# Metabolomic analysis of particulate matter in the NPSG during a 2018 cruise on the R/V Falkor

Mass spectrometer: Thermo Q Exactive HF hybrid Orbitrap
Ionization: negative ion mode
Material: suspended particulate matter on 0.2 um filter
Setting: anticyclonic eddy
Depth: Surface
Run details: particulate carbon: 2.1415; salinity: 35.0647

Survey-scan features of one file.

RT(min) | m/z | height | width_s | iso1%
0.09 | 116.927 | 1.9e7 | 6 | -
0.09 | 61.987 | 1.1e7 | 4 | -
0.09 | 83.024 | 6.4e6 | 3 | -
0.09 | 96.987 | 3.4e6 | 4 | -
0.09 | 68.013 | 3.4e6 | 3 | -
0.09 | 100.000 | 2.8e6 | 4 | -
0.09 | 98.024 | 1.7e6 | 4 | -
0.09 | 86.023 | 1.6e6 | 3 | -
0.09 | 136.051 | 1.5e6 | 4 | -
0.09 | 131.035 | 1.4e6 | 4 | -
0.09 | 62.996 | 1.4e6 | 4 | -
0.09 | 122.035 | 1.3e6 | 4 | -
0.09 | 84.989 | 1.2e6 | 4 | -
0.09 | 145.051 | 1.2e6 | 4 | -
0.09 | 88.003 | 1.2e6 | 4 | -
0.09 | 99.019 | 1.1e6 | 3 | -
0.09 | 99.925 | 8.0e5 | 9 | -
0.09 | 137.035 | 7.6e5 | 5 | -
0.09 | 159.067 | 7.6e5 | 4 | -
0.09 | 157.051 | 7.2e5 | 4 | -
0.10 | 74.023 | 1.3e6 | 5 | -
0.10 | 80.916 | 1.1e6 | 6 | -
0.10 | 78.918 | 8.1e5 | 5 | -
0.12 | 283.264 | 6.9e6 | 4 | 19
0.12 | 255.233 | 6.7e6 | 4 | 16
0.12 | 137.939 | 1.1e6 | 4 | -
0.12 | 93.033 | 1.1e6 | 9 | -
0.14 | 408.855 | 3.7e6 | 6 | -
0.14 | 368.884 | 1.7e6 | 6 | -
0.14 | 378.886 | 1.2e6 | 7 | -
0.14 | 590.815 | 1.1e6 | 6 | -
0.14 | 696.775 | 1.1e6 | 6 | -
0.14 | 567.801 | 1.1e6 | 6 | -
0.14 | 587.797 | 9.5e5 | 6 | -
0.14 | 640.779 | 8.8e5 | 7 | -
0.14 | 60.983 | 8.7e5 | 8 | -
0.14 | 537.832 | 8.7e5 | 6 | -
0.14 | 560.817 | 8.4e5 | 5 | -
0.14 | 686.277 | 7.5e5 | 8 | -
0.15 | 400.868 | 7.7e7 | 7 | 5
0.15 | 162.959 | 5.8e7 | 14 | -
0.15 | 334.896 | 5.2e7 | 8 | 4
0.15 | 440.861 | 2.2e7 | 8 | 5
0.15 | 268.924 | 1.3e7 | 11 | 3
0.15 | 212.075 | 1.3e7 | 159 | 11
0.15 | 80.011 | 4.5e6 | 26 | -
0.15 | 484.851 | 4.0e6 | 7 | -
0.15 | 272.922 | 3.6e6 | 9 | -
0.15 | 416.842 | 3.3e6 | 5 | -
0.15 | 60.008 | 2.7e6 | 19 | -
0.15 | 96.959 | 2.6e6 | 8 | -
0.15 | 350.870 | 2.5e6 | 8 | -
0.15 | 244.906 | 2.5e6 | 11 | -
0.15 | 375.869 | 2.4e6 | 7 | -
0.15 | 355.873 | 2.3e6 | 7 | -
0.15 | 310.878 | 2.2e6 | 10 | -
0.15 | 295.907 | 2.1e6 | 8 | -
0.15 | 145.983 | 1.8e6 | 24 | -
0.15 | 204.913 | 1.7e6 | 10 | -
0.15 | 456.835 | 1.6e6 | 4 | -
0.15 | 343.897 | 1.4e6 | 8 | -
0.15 | 522.806 | 1.4e6 | 4 | -
0.15 | 628.771 | 1.1e6 | 5 | -
0.15 | 620.784 | 1.1e6 | 6 | -
0.15 | 613.298 | 9.5e5 | 6 | -
0.15 | 295.405 | 9.5e5 | 7 | -
0.15 | 840.699 | 9.5e5 | 7 | -
0.15 | 673.766 | 9.2e5 | 6 | -
0.15 | 562.799 | 9.2e5 | 8 | -
0.15 | 568.833 | 9.1e5 | 7 | -
0.15 | 431.868 | 8.9e5 | 6 | -
0.15 | 296.908 | 8.3e5 | 9 | -
0.15 | 356.904 | 7.7e5 | 9 | -
0.18 | 61.001 | 1.2e6 | 22 | -
0.21 | 60.983 | 1.0e6 | 9 | -
0.35 | 60.983 | 1.0e6 | 10 | -
0.37 | 61.001 | 7.8e5 | 15 | -
0.55 | 60.983 | 1.2e6 | 25 | -
0.63 | 60.983 | 1.2e6 | 8 | -
0.69 | 61.001 | 1.0e6 | 15 | -
0.84 | 106.040 | 5.1e6 | 4 | -
0.84 | 107.035 | 1.7e6 | 4 | -
0.84 | 109.040 | 9.9e5 | 5 | -
0.84 | 132.056 | 9.6e5 | 4 | -
0.84 | 91.029 | 8.1e5 | 5 | -
0.86 | 80.011 | 1.7e6 | 51 | -
0.87 | 180.957 | 8.4e5 | 92 | 11
0.90 | 60.983 | 1.1e6 | 16 | -
1.15 | 114.935 | 7.1e5 | 6 | -
1.19 | 60.983 | 1.2e6 | 11 | -
1.24 | 107.035 | 1.4e6 | 9 | -
1.25 | 106.040 | 5.2e6 | 9 | -
1.25 | 109.040 | 1.2e6 | 14 | -
1.42 | 60.983 | 1.0e6 | 12 | -
1.56 | 106.040 | 5.5e6 | 5 | 6
1.56 | 107.035 | 1.8e6 | 5 | -
1.56 | 132.056 | 1.1e6 | 5 | -
1.56 | 144.964 | 9.9e5 | 6 | -
1.58 | 199.170 | 9.0e5 | 117 | 20
1.61 | 100.984 | 1.8e6 | 7 | -
